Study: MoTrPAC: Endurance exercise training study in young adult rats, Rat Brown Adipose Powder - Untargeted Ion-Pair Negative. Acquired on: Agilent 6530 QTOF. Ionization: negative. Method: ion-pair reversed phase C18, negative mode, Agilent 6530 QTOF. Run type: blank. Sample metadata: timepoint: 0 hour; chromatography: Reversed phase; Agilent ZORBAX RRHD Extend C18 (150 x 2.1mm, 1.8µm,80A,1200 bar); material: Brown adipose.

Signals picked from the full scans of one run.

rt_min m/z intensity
2.38 458.103 1.2e4
2.38 552.060 5.6e3
2.40 376.099 1.4e4
2.40 294.096 1.4e4
2.40 453.193 8.2e3
2.40 218.110 8.1e3
2.40 130.944 7.7e3
2.40 535.196 7.2e3
2.40 136.107 7.0e3
2.40 394.072 7.0e3
2.40 371.190 5.3e3
2.40 534.088 4.9e3
2.40 452.085 4.9e3
2.42 476.075 7.3e3
2.42 634.064 6.1e3
2.42 558.078 5.3e3
2.42 117.929 4.5e3
2.81 422.997 6.2e3
3.01 305.023 5.8e3
3.01 129.061 5.8e3
3.01 287.050 5.2e3
3.61 340.994 5.5e3
4.24 429.949 5.4e3
4.44 511.951 4.8e3
4.68 529.924 4.8e3
5.41 365.919 5.8e3
5.44 267.935 5.8e3
5.49 291.989 1.1e4
5.51 249.978 7.6e3
5.84 158.939 2.0e4
5.84 115.922 6.6e3
5.84 102.976 4.9e3
5.86 130.945 3.0e4
5.86 310.203 2.7e4
5.86 131.945 5.2e3
5.96 980.017 1.9e5
5.96 346.297 4.4e4
5.96 955.971 3.6e4
5.96 59.015 3.5e4
5.96 1037.930 2.4e4
5.96 940.001 1.9e4
5.96 1051.946 1.6e4
5.96 131.929 6.3e3
5.96 982.995 5.2e3
5.97 116.930 8.1e4
5.97 368.154 2.1e4
5.97 132.924 1.5e4
5.97 476.141 1.2e4
5.97 462.126 1.2e4
5.97 117.929 8.8e3
5.97 99.927 8.8e3
5.97 100.934 7.9e3
5.97 118.927 5.9e3
5.97 114.935 5.6e3
5.97 332.281 4.7e3
6.01 216.855 4.6e3
6.01 408.983 4.6e3
6.02 164.890 4.6e3
6.06 316.979 8.3e3
6.06 334.978 6.3e3
6.12 134.895 8.9e3
6.12 955.972 7.5e3
6.19 580.987 8.4e3
6.21 480.983 1.0e4
6.21 258.992 5.1e3
6.22 340.995 1.7e4
6.22 398.981 1.1e4
6.22 236.972 8.9e3
6.22 440.969 7.4e3
6.22 347.012 6.4e3
6.22 522.971 5.8e3
6.24 422.998 2.6e4
6.24 141.017 2.2e4
6.24 387.026 9.4e3
6.24 598.958 7.0e3
6.26 234.976 2.0e4
6.26 516.955 9.8e3
6.26 463.012 9.1e3
6.26 434.952 6.7e3
6.27 381.010 2.1e4
6.27 505.001 2.0e4
6.27 498.983 1.6e4
6.27 416.980 9.6e3
6.27 374.993 7.9e3
6.27 382.986 5.2e3
6.27 392.965 4.8e3
6.29 587.003 7.8e3
6.29 540.972 6.2e3
6.29 176.988 5.9e3
6.29 456.995 5.7e3
6.29 622.975 5.4e3
6.31 518.951 5.0e3
6.36 332.027 1.5e4
6.36 456.018 1.1e4
6.36 207.975 8.7e3
6.36 420.047 4.9e3
6.37 207.058 4.0e4
6.37 92.035 2.8e4
6.37 431.089 1.8e4
6.37 316.065 1.7e4
6.37 250.024 1.7e4
6.37 283.044 1.6e4
6.37 322.082 1.2e4
6.37 513.092 1.1e4
6.37 546.112 1.1e4
6.37 447.051 1.0e4
6.37 356.020 9.6e3
6.37 480.071 9.2e3
6.37 240.996 9.2e3
6.37 428.078 8.7e3
6.37 204.048 8.4e3
6.37 322.999 8.1e3
6.37 404.085 7.5e3
6.37 407.036 6.7e3
6.37 338.044 6.1e3
6.37 486.088 5.5e3
6.37 353.010 5.4e3
6.37 468.034 5.3e3
6.37 522.059 5.0e3
6.37 313.055 4.9e3
6.37 289.061 4.8e3
6.37 510.083 4.8e3
6.37 378.002 4.5e3
6.39 398.068 1.8e4
6.39 365.047 1.4e4
6.39 174.038 1.2e4
6.39 471.043 8.1e3
6.39 489.039 8.0e3
6.39 371.064 5.7e3
6.39 395.057 5.2e3
6.39 571.036 4.9e3
6.39 487.007 4.7e3
6.39 453.067 4.6e3
6.39 440.054 4.5e3
6.41 414.030 1.0e4
6.41 371.982 6.2e3
6.41 289.979 5.2e3
6.41 453.985 5.0e3
6.42 374.015 9.2e3
6.42 538.021 6.4e3
6.44 532.003 5.6e3
6.52 540.971 7.1e3
6.52 598.959 6.9e3
6.52 522.970 5.4e3
6.54 622.974 6.4e3
6.54 334.978 5.8e3
6.54 392.966 5.6e3
6.61 265.043 1.2e4
6.61 287.024 6.9e3
6.61 531.093 6.1e3
6.61 451.030 5.8e3
6.61 466.996 5.4e3
6.61 549.002 4.7e3
6.61 369.027 4.5e3
6.61 404.963 4.4e3
6.62 347.044 6.6e3
6.62 445.013 5.9e3
6.62 200.955 5.7e3
6.62 553.074 4.6e3
6.64 493.108 5.0e3
6.66 205.077 1.7e4
6.66 287.080 1.1e4
6.66 527.073 5.9e3
6.67 445.069 1.2e4
6.67 363.066 1.1e4
6.67 369.083 5.2e3
6.67 451.086 5.2e3
6.72 340.995 2.1e4
6.74 422.998 3.1e4
6.74 382.986 4.5e3
6.76 234.976 2.1e4
6.76 398.982 1.4e4
6.76 258.992 5.3e3
6.77 498.984 1.7e4
6.77 516.956 9.9e3
6.77 316.979 9.1e3
6.77 440.970 7.8e3
6.77 176.989 7.6e3
6.77 464.989 5.2e3
6.77 318.977 4.4e3
6.79 505.001 2.2e4
6.79 580.987 9.8e3
6.79 347.012 8.3e3
6.79 546.990 6.1e3
6.79 511.018 5.0e3
6.79 218.007 4.4e3
6.81 522.972 7.8e3
6.81 434.952 7.8e3
6.82 416.980 1.0e4
6.82 400.979 6.0e3
6.82 628.992 4.8e3
6.82 604.974 4.6e3
6.86 474.968 6.2e3
7.06 424.001 4.9e3
7.09 236.972 8.5e3
7.11 381.010 2.5e4
7.12 482.983 6.3e3
7.17 217.004 4.4e4
7.19 299.007 2.5e4
7.22 480.985 1.3e4
7.25 141.017 2.7e4
7.25 223.021 4.8e3
7.27 456.995 5.7e3
7.34 425.973 6.2e3
7.39 343.970 4.5e3
7.40 587.004 1.1e4
7.44 556.970 5.6e3
7.45 305.024 1.2e4
7.50 130.945 2.8e4
7.50 469.029 7.3e3
7.59 296.185 8.7e3
7.59 454.174 7.5e3
7.59 372.171 6.5e3
7.62 562.986 4.8e3
7.65 214.182 1.8e4
7.67 387.027 1.4e4
7.67 390.144 5.2e3
7.69 115.921 6.0e3
7.69 378.188 5.7e3
7.72 463.013 1.5e4
7.74 100.934 6.2e3
7.77 146.967 2.7e4
7.77 507.976 4.9e3
7.77 383.985 4.6e3
7.79 143.992 9.4e3
7.79 219.978 8.8e3
8.55 446.052 4.6e3
8.57 361.074 1.9e4
8.57 130.944 7.0e3
8.57 161.913 6.2e3
8.57 116.928 5.2e3
9.18 225.926 7.1e3
9.77 369.276 5.3e3
9.78 61.989 3.0e4
9.78 137.039 5.5e3
9.80 59.015 6.8e3
10.38 345.134 5.1e3
10.56 408.130 2.0e5
10.56 345.134 7.9e4
10.56 691.275 4.8e4
10.56 61.989 3.0e4
10.56 430.112 2.9e4
10.56 445.059 2.9e4
10.56 146.966 2.1e4
10.56 515.089 1.6e4
10.56 427.137 1.3e4
10.56 713.257 1.2e4
10.56 600.067 1.1e4
10.56 798.235 9.9e3
10.56 685.045 7.4e3
10.56 883.212 5.8e3
10.56 770.022 5.5e3
10.56 512.115 4.5e3
10.56 855.000 4.5e3
10.60 401.899 9.9e3
10.60 565.837 4.8e3
10.61 656.832 1.0e4
10.61 410.145 9.8e3
10.61 347.150 4.4e3
10.63 486.876 1.2e4
10.63 225.927 7.7e3
10.63 395.882 4.5e3
10.65 316.921 9.4e3
10.66 571.854 1.2e4
10.66 650.815 4.4e3
10.81 982.991 2.7e5
10.81 980.016 1.1e5
10.85 521.007 4.4e3
11.20 194.989 8.9e3
11.21 161.914 4.9e3
11.23 100.934 8.1e3
11.25 63.993 5.2e3
11.26 61.989 6.0e5
11.26 326.194 3.0e5
11.26 124.984 2.0e5
11.26 132.924 1.5e4
11.26 115.921 8.7e3
11.28 130.944 3.7e4
11.28 395.149 5.5e3
11.33 996.741 7.1e3
11.33 911.764 6.4e3
11.33 1081.719 5.7e3
11.33 1166.696 4.8e3
11.35 486.876 1.4e4
11.35 59.014 1.2e4
11.35 401.899 1.1e4
11.35 826.787 9.8e3
11.35 741.809 8.9e3
11.38 316.921 1.4e4
11.38 656.831 1.0e4
11.38 766.107 6.5e3
11.38 231.943 5.9e3
11.41 399.323 6.5e3
11.45 402.297 4.9e3
11.55 372.215 1.8e4
11.55 366.265 9.6e3
11.68 212.979 1.3e4
11.68 477.184 5.2e3
11.70 168.989 5.7e3
11.78 402.297 2.3e4
11.78 399.323 1.9e4
11.78 339.302 8.0e3
11.91 244.986 4.8e3
11.96 343.260 4.9e3
12.01 463.013 4.5e3
12.03 381.009 6.1e3
12.03 374.992 5.6e3
12.04 217.003 1.2e4
12.04 299.006 6.3e3
12.04 377.967 4.6e3
12.06 219.978 9.0e3
12.06 222.952 7.1e3
12.06 383.984 4.7e3
12.08 225.927 2.2e4
12.08 310.905 7.1e3
12.08 644.798 4.5e3
12.09 395.882 7.0e3
12.09 432.271 6.6e3
12.18 650.815 4.8e3
12.21 565.838 5.1e3
12.23 735.792 4.8e3
12.28 389.241 5.3e3
12.36 210.150 4.4e3
12.46 924.127 4.8e3
12.48 414.261 9.4e3
12.93 595.027 5.4e3
13.01 558.327 5.4e3
13.01 579.028 4.4e3
13.03 579.035 5.1e3
13.03 655.038 4.7e3
13.06 487.019 5.1e3
13.06 599.031 4.6e3
13.09 559.031 4.7e3
13.11 609.033 5.4e3
13.13 597.033 5.2e3
13.13 591.034 5.1e3
13.13 529.026 4.8e3
13.13 641.037 4.8e3
13.14 251.096 6.2e3
13.14 577.029 5.2e3
13.14 639.036 4.9e3
13.14 593.034 4.8e3
13.14 531.021 4.7e3
13.14 473.010 4.6e3
13.16 519.024 6.0e3
13.16 627.033 5.6e3
13.16 549.021 5.4e3
13.16 533.028 5.3e3
13.16 605.034 5.0e3
13.16 547.030 5.0e3
13.18 356.171 3.2e4
13.18 293.176 2.2e4
13.18 579.029 6.0e3
13.18 599.024 4.9e3
13.18 545.027 4.8e3
13.19 378.154 5.2e3
13.19 567.025 4.8e3
13.19 575.030 4.6e3
13.21 563.025 5.5e3
13.23 537.020 6.6e3
13.24 569.025 6.6e3
13.24 583.031 6.4e3
13.24 595.029 6.1e3
13.24 505.014 6.1e3
13.24 615.033 6.0e3
13.24 611.034 5.1e3
13.24 593.027 5.0e3
13.24 621.041 4.5e3
13.26 551.029 6.5e3
13.26 607.033 5.0e3
13.28 589.033 5.4e3
13.28 643.037 4.7e3
13.28 723.038 4.4e3
13.28 515.020 4.4e3
13.29 639.038 5.4e3
13.29 581.024 5.0e3
13.31 601.031 6.7e3
13.31 605.022 5.0e3
13.36 613.027 5.6e3
13.36 631.028 5.1e3
13.36 565.027 5.0e3
13.36 529.020 4.9e3
13.38 587.024 5.6e3
13.38 623.034 5.3e3
13.38 561.026 4.8e3
13.39 647.032 5.2e3
13.39 625.033 4.9e3
13.41 633.032 5.9e3
13.41 709.036 5.4e3
13.41 673.038 4.9e3
13.43 523.012 5.4e3
13.43 645.031 5.4e3
13.43 573.028 5.1e3
13.43 777.040 4.9e3
13.43 679.036 4.8e3
13.43 659.036 4.8e3
13.43 691.035 4.7e3
13.43 735.042 4.6e3
13.43 705.041 4.4e3
13.44 231.943 6.0e3
